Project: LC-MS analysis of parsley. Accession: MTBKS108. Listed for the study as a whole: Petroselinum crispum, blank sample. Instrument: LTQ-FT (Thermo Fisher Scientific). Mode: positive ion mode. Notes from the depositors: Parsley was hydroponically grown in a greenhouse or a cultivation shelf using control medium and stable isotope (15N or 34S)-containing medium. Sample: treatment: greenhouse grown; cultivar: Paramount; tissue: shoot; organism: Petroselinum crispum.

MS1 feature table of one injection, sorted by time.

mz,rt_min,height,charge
655.3789,99.11,2.9e4,1
368.3161,99.11,1.3e4,-
205.1951,99.18,5.6e4,1
639.4036,99.18,3.5e4,-
334.8588,99.18,1.2e4,-
782.5725,99.25,1.0e4,-
653.5662,99.31,1.4e4,-
518.5613,99.31,1.2e4,-
576.3419,99.36,1.2e5,1
365.1992,99.36,1.1e5,1
590.3586,99.36,5.5e4,1
959.4927,99.36,3.1e4,-
794.5059,99.39,1.1e5,1
820.5586,99.39,6.7e4,1
903.5262,99.39,4.7e4,1
527.2888,99.39,2.8e4,-
878.5273,99.39,2.3e4,1
455.2481,99.39,2.2e4,-
943.5157,99.39,1.7e4,1
562.4234,99.39,1.3e4,-
665.4274,99.44,3.0e4,-
721.3943,99.49,2.7e4,-
705.4202,99.49,2.0e4,-
647.4265,99.49,1.6e4,-
602.3616,99.62,3.4e4,-
503.3730,99.62,1.5e4,-
321.1729,99.69,2.0e5,1
696.4338,99.69,4.5e4,-
631.4005,99.69,3.7e4,-
411.2222,99.69,3.2e4,-
532.3155,99.74,1.9e5,1
581.3997,99.74,1.2e5,1
299.2006,99.74,1.1e5,-
546.3329,99.74,8.0e4,1
483.2629,99.74,6.3e4,1
598.3978,99.74,1.3e4,-
597.3940,99.74,1.2e4,-
409.2712,99.82,1.6e4,-
556.4469,99.82,1.1e4,-
480.1574,99.88,1.1e5,1
